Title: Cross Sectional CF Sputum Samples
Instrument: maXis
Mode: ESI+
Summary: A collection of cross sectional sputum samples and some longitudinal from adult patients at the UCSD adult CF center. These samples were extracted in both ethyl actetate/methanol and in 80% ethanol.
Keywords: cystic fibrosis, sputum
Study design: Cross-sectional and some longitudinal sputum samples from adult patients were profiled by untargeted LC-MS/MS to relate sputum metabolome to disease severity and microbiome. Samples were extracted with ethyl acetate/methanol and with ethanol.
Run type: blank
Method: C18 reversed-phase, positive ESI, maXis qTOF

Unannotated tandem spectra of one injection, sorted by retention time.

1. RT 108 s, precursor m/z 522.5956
522.5946 (999), 184.0721 (216), 104.1066 (113), 260.0888 (102), 265.2212 (99), 242.2817 (90), 75.9241 (89), 250.1827 (87), 270.3210 (83), 301.0787 (80), 487.5142 (80), 166.0624 (79), 256.0080 (74), 290.2030 (74), 506.3468 (71), 519.3840 (70), 339.2822 (67), 309.3056 (61), 519.3206 (58), 341.3087 (56), 227.2133 (49), 337.1124 (47)

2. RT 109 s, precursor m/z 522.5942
522.5938 (999), 337.1024 (159), 270.3167 (152), 227.2054 (134), 421.2180 (125), 155.0093 (124), 371.1350 (114), 500.5482 (112), 367.4105 (107), 196.1457 (95), 95.0843 (94), 261.1030 (94), 339.1027 (94), 81.0697 (90), 427.9644 (90), 254.1696 (87), 222.8950 (82), 210.0825 (80), 235.1043 (80), 349.3817 (75), 179.0858 (74), 282.3027 (74)

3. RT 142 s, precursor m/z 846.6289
184.0719 (999), 782.5621 (259), 723.4771 (184), 788.5743 (164), 146.9835 (160), 786.5943 (143), 664.5763 (124), 57.0782 (105), 265.2540 (105), 846.6378 (105), 343.3114 (103), 783.5465 (101), 86.0980 (90), 90.0228 (88), 283.9891 (88), 819.6573 (87), 787.5635 (85), 732.4954 (84), 787.6284 (84), 195.0784 (83), 261.0630 (83), 586.7484 (83)

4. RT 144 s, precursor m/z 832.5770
184.0728 (999), 773.5211 (221), 776.5869 (217), 775.5212 (210), 777.5912 (145), 207.9969 (131), 627.5517 (131), 652.5974 (130), 748.4996 (116), 649.5186 (104), 311.1546 (98), 650.5217 (95), 86.0944 (94), 246.9767 (93), 461.2105 (93), 766.5804 (93), 178.1615 (90), 326.0564 (90), 772.5402 (90), 269.2249 (88), 95.0845 (84), 361.2906 (84)

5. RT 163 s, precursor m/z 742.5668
184.0731 (999), 605.5491 (193), 195.0024 (114), 124.9973 (110), 519.2531 (86), 113.1337 (75), 603.5361 (75), 339.2825 (69), 244.8382 (65), 337.2679 (64), 265.2505 (60), 540.4657 (60), 447.3138 (53), 129.9006 (53), 684.4557 (53), 288.9854 (52), 183.2117 (51), 540.5073 (49), 123.1153 (47), 604.5165 (47), 124.9351 (46), 185.0753 (46)

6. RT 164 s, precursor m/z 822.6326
184.0727 (999), 763.5502 (187), 820.6252 (181), 761.5582 (161), 146.9841 (136), 756.5358 (134), 339.2827 (130), 757.5703 (124), 305.9754 (122), 149.1314 (119), 185.0747 (112), 97.1033 (105), 509.2727 (99), 672.3440 (97), 637.5441 (93), 499.2823 (91), 649.2879 (91), 747.5142 (91), 261.0682 (87), 523.1473 (87), 638.5183 (87), 805.4612 (87)

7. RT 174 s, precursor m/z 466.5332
466.5302 (999), 66.9936 (165), 219.2064 (139), 242.2784 (139), 132.9404 (132), 141.9372 (126), 231.0950 (126), 350.0544 (123), 233.0209 (117), 260.2491 (117), 135.0016 (115), 332.1902 (112), 171.9986 (106), 152.0045 (104), 324.0810 (104), 135.9692 (101), 325.1268 (99), 397.1299 (99), 323.1869 (97), 349.2032 (95), 280.1856 (88), 184.8888 (86)

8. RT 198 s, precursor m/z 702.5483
184.0743 (999), 339.2907 (257), 226.9494 (151), 563.5512 (149), 185.0854 (128), 133.0852 (123), 279.2731 (105), 216.9247 (103), 233.0215 (103), 184.1359 (102), 128.0698 (98), 199.2009 (98), 274.9766 (98), 266.2781 (97), 296.2661 (93), 283.2627 (92), 412.8482 (92), 685.5629 (92), 124.9996 (90), 342.9653 (90), 364.2610 (90), 487.8047 (90)

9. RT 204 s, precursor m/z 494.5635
494.5604 (999), 452.4800 (145), 104.0117 (138), 233.0243 (125), 107.9695 (121), 269.2910 (121), 400.1161 (119), 284.2965 (116), 269.0103 (114), 181.0899 (112), 492.5322 (112), 242.8552 (110), 323.3562 (104), 254.1673 (101), 210.0400 (97), 323.2561 (97), 346.3389 (97), 98.9832 (91), 97.1015 (89), 137.8724 (88), 242.2546 (88), 245.1873 (86)

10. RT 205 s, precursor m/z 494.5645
494.5596 (999), 242.2475 (168), 298.3091 (149), 478.4546 (120), 364.7111 (104), 199.1758 (101), 256.0436 (101), 242.2826 (92), 184.8944 (87), 251.1968 (87), 270.3110 (87), 242.8500 (85), 244.8542 (85), 247.9872 (81), 114.0895 (80), 457.0624 (80), 270.2790 (78), 177.0729 (75), 492.5452 (72), 255.3157 (71), 323.1916 (71), 225.1390 (69)

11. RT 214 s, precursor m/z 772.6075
184.0730 (999), 185.0749 (156), 195.0028 (150), 627.5142 (132), 339.2853 (94), 631.5714 (94), 190.0137 (81), 770.6028 (76), 164.0091 (74), 127.1444 (71), 186.0829 (70), 123.0865 (69), 258.0062 (69), 509.0388 (68), 632.5656 (65), 725.4919 (65), 733.5007 (63), 120.9697 (62), 318.7710 (62), 711.6001 (62), 713.5317 (60), 371.2385 (59)

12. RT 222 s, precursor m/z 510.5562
510.5595 (999), 492.5465 (223), 256.2625 (195), 85.0645 (151), 311.1859 (147), 101.0645 (139), 508.5637 (139), 384.9641 (133), 85.1030 (127), 213.0201 (127), 216.9322 (127), 282.3164 (123), 240.2654 (121), 269.0421 (119), 226.8119 (113), 327.3280 (113), 252.8815 (111), 372.1622 (111), 135.0021 (109), 184.8845 (105), 209.0897 (105), 258.2853 (103)

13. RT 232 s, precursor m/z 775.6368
184.0746 (999), 216.9208 (201), 410.8232 (156), 356.1141 (152), 151.0115 (141), 772.5239 (139), 318.9172 (135), 124.9997 (130), 307.2993 (130), 310.9656 (128), 331.9304 (126), 327.1310 (124), 312.8369 (122), 459.2358 (122), 185.0811 (116), 733.4979 (116), 164.9245 (113), 296.8996 (113), 439.8203 (113), 161.8957 (111), 389.3065 (111), 460.2544 (111)

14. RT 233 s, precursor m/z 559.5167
559.5189 (999), 226.9517 (257), 216.9243 (147), 82.9440 (113), 227.9516 (102), 100.0382 (97), 162.9903 (97), 413.8590 (97), 206.8893 (94), 253.9391 (94), 162.0526 (91), 211.1217 (89), 151.0165 (88), 270.1460 (83), 557.4236 (83), 389.9070 (81), 184.8814 (78), 311.8735 (78), 90.9779 (75), 175.0288 (75), 278.1870 (75), 198.8601 (74)

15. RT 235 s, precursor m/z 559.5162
559.5181 (999), 253.1316 (149), 226.9490 (139), 216.9222 (124), 236.9891 (122), 104.0115 (120), 200.9610 (119), 503.2947 (119), 506.3072 (113), 232.8940 (109), 361.9106 (109), 228.1945 (107), 233.1823 (102), 213.0291 (100), 392.1156 (100), 354.2705 (98), 364.9613 (98), 557.6302 (96), 368.9941 (94), 381.8700 (92), 176.0584 (90), 255.0773 (90)
